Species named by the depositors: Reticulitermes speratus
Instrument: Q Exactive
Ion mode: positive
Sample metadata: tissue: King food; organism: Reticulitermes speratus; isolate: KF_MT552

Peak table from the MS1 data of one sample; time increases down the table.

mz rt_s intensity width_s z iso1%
263.2369 893 3.2e5 10 1 18
480.3087 901 7.6e5 10 1 24
360.9905 901 5.9e5 8 - -
352.3209 903 3.6e5 11 1 27
375.3105 913 4.6e5 11 1 20
495.0908 915 3.9e5 15 1 30
280.2635 937 6.6e5 13 1 18
360.9905 940 5.5e5 15 - -
573.9004 956 1.9e6 13 1 19
379.0136 956 9.4e5 8 1 14
555.8539 956 6.4e5 19 - -
545.8692 956 4.7e5 17 - -
554.8694 956 4.6e5 17 - -
513.8429 956 3.9e5 21 - -
378.9779 956 3.6e5 8 - -
571.9053 956 3.3e5 17 - -
527.8591 961 3.2e5 15 - -
387.3105 984 2.7e5 10 1 23
422.3477 986 4.3e5 10 1 28
360.9905 991 6.1e5 13 - -
650.4393 991 2.7e5 28 1 35
354.3365 993 3.5e5 8 1 19
654.3323 997 1.8e6 10 1 35
637.3051 997 2.6e5 10 1 36
443.2694 1003 6.1e5 11 1 30
462.3003 1003 3.4e5 11 1 23
354.3365 1010 4.3e5 9 1 20
674.4630 1012 1.1e6 9 1 40
256.2634 1019 3.1e5 9 1 15
573.9004 1025 5.5e5 12 - -
555.8541 1025 4.3e5 18 - -
527.8593 1025 2.5e5 8 - -
360.9905 1027 5.2e5 8 - -
427.3030 1039 2.5e6 13 1 23
313.2735 1039 8.5e5 15 1 24
518.2904 1039 2.6e5 13 1 34
422.3477 1042 1.4e7 13 1 24
387.3106 1042 4.9e6 13 1 22
405.3212 1042 2.9e6 11 1 25
379.0136 1042 1.4e6 9 1 13
527.8590 1042 9.9e5 11 - -
443.2771 1042 8.7e5 13 1 23
378.9779 1042 5.8e5 9 - -
275.1179 1042 4.8e5 204 - -
350.9823 1042 4.4e5 9 - -
243.0194 1042 3.7e5 32 - -
280.0967 1042 3.6e5 42 - -
359.9469 1042 3.3e5 15 - -
489.2739 1042 3.1e5 13 - -
317.9355 1042 2.9e5 9 - -
354.3366 1044 1.5e6 10 1 24
336.3262 1044 3.2e5 10 1 28
676.4551 1058 4.6e5 51 - -
354.3366 1066 1.3e6 11 1 24
714.4732 1066 1.0e6 9 1 44
425.2224 1066 9.1e5 13 1 26
461.3055 1066 6.7e5 13 1 28
415.2367 1066 6.4e5 13 1 17
399.2591 1066 4.9e5 13 1 27
444.2533 1066 4.7e5 13 1 29
336.3261 1066 4.5e5 11 1 18
745.5145 1066 4.0e5 9 1 39
313.2735 1066 3.2e5 9 - -
490.2590 1066 3.2e5 13 1 33
331.2843 1066 3.1e5 11 - -
685.5197 1066 3.1e5 9 1 42
430.2004 1066 2.9e5 13 - -
401.2474 1066 2.7e5 13 1 26
496.4210 1066 2.4e5 11 1 33
431.2089 1068 9.0e5 7 - -
571.1221 1078 4.0e5 12 1 39
452.3948 1078 2.5e5 12 1 24
282.2792 1080 7.2e6 12 1 19
563.5513 1080 2.7e5 8 - -
408.3684 1092 3.3e5 9 1 27
469.2851 1094 4.5e5 10 1 27
488.3162 1094 2.6e5 10 - -
360.9904 1096 3.5e5 9 - -
461.3054 1098 5.1e5 9 - -
431.2089 1100 8.6e5 19 1 20
472.2358 1100 5.6e5 8 1 29
762.5050 1102 3.5e5 19 - -
649.1978 1102 2.6e5 15 1 33
714.4733 1104 4.2e6 19 1 53
474.2361 1104 9.2e5 19 1 21
573.9005 1104 6.8e5 12 - -
763.4839 1104 3.8e5 14 1 28
379.0135 1104 3.5e5 8 - -
712.4777 1104 2.9e5 19 1 49
1044.7509 1104 2.5e5 14 1 69
348.3108 1106 3.6e7 10 1 21
331.2843 1106 3.4e7 10 1 20
313.2736 1106 1.3e7 10 1 20
680.5353 1106 3.8e6 12 2 93
688.5216 1106 2.5e6 8 2 79
515.3965 1106 2.1e6 12 2 68
685.5197 1106 2.0e6 19 1 41
523.3829 1106 1.6e6 8 2 55
672.5467 1106 7.0e5 12 2 103
507.4077 1106 5.5e5 12 2 100
686.5732 1106 4.7e5 12 1 37
239.2370 1106 4.6e5 10 1 18
317.3050 1106 4.6e5 10 1 19
299.2947 1106 4.5e5 10 1 28
880.1174 1106 3.7e5 10 2 118
257.2475 1106 3.6e5 10 - -
715.9799 1106 3.1e5 10 1 44
845.6738 1106 3.1e5 12 2 101
761.4874 1106 2.9e5 17 - -
714.9776 1109 4.2e5 12 - -
472.2129 1109 3.0e5 19 1 41
364.3421 1109 2.6e5 12 - -
745.5144 1113 1.2e6 21 1 43
729.5367 1113 7.0e5 19 1 65
353.2662 1113 4.7e5 21 - -
425.2224 1117 7.3e5 25 - -
461.3054 1117 6.4e5 10 1 25
415.2367 1117 6.2e5 10 1 24
490.2588 1117 4.6e5 12 1 31
444.2534 1117 4.5e5 12 1 28
430.2007 1117 3.4e5 8 - -
399.2592 1117 3.3e5 12 1 26
482.3245 1117 2.5e5 10 1 26
360.9906 1123 3.4e5 10 - -
282.2791 1127 5.1e5 20 1 18
571.1221 1136 7.1e5 9 1 44
394.2168 1149 4.6e5 12 1 22
457.2851 1149 3.3e5 10 1 23
308.2943 1151 2.3e6 12 1 20
555.8537 1153 3.8e5 14 - -
256.2270 1168 3.9e5 11 1 15
261.0658 1170 4.3e5 175 - -
417.3686 1182 5.4e5 11 1 23
228.1959 1184 1.7e7 10 1 14
771.6461 1184 2.0e6 8 1 54
244.1907 1184 2.0e6 11 1 12
408.3085 1184 1.7e6 11 1 25
226.1803 1184 1.4e6 11 1 16
271.2267 1184 1.2e6 11 1 16
424.2824 1184 1.2e6 10 1 25
386.3265 1184 1.1e6 11 1 25
270.2427 1184 6.0e5 11 1 16
242.2115 1184 5.4e5 11 1 20
368.3159 1184 3.8e5 11 1 24
243.1955 1184 3.4e5 11 1 12
269.2111 1186 2.4e5 11 1 20
410.2115 1196 5.9e5 14 1 31
441.2525 1196 5.4e5 16 1 27
374.3265 1197 4.6e5 14 1 17
379.2818 1197 2.6e5 16 1 23
357.3000 1197 2.5e5 20 1 22
573.9004 1202 5.9e6 8 - -
555.8539 1202 5.1e6 8 - -
527.8591 1202 2.0e6 10 - -
545.8692 1202 1.1e6 8 - -
379.0136 1202 7.7e5 12 1 13
360.9905 1202 3.8e5 8 - -
362.9910 1202 2.5e5 12 - -
256.2271 1232 4.1e5 9 1 18
429.2526 1241 2.6e5 10 1 23
334.3103 1243 1.4e6 12 1 25
450.3791 1247 6.1e5 10 1 26
415.3418 1247 2.8e5 14 1 29
228.1959 1251 1.0e7 10 1 14
244.1907 1251 6.6e6 10 1 14
386.3265 1251 1.8e6 10 1 21
771.6462 1251 1.4e6 8 1 49
226.1802 1251 1.2e6 10 1 14
408.3085 1251 1.2e6 11 1 22
271.2267 1251 9.5e5 10 1 19
424.2824 1251 7.5e5 11 1 23
403.3531 1251 6.2e5 10 1 23
270.2427 1251 4.2e5 10 1 21
417.3687 1251 3.9e5 10 1 32
269.2111 1251 2.7e5 10 1 14
368.3158 1251 2.6e5 10 1 29
243.1955 1251 2.4e5 10 - -
334.3103 1268 8.1e5 10 1 24
275.1179 1268 2.9e5 172 - -
527.8591 1285 2.3e6 6 - -
379.0136 1285 8.7e5 6 - -
378.9778 1285 4.3e5 6 - -
467.8026 1285 4.1e5 8 - -
362.9909 1285 2.9e5 8 - -
334.3103 1287 4.6e5 10 - -
490.3318 1289 9.5e5 11 1 26
435.1763 1289 3.9e5 2524 1 26
395.2202 1289 2.5e5 11 1 42
471.3003 1291 1.3e6 11 1 28
447.3263 1291 4.7e5 11 1 27
452.2697 1291 3.8e5 11 1 24
284.2949 1297 7.3e5 14 1 20
450.3791 1299 1.4e7 14 1 28
415.3419 1299 3.3e6 13 1 27
455.3343 1299 3.0e6 14 1 27
433.3525 1299 2.3e6 13 1 25
471.3086 1299 8.7e5 9 1 27
341.3049 1299 6.6e5 17 1 20
546.3218 1299 2.9e5 11 1 27
517.3047 1299 2.8e5 13 - -
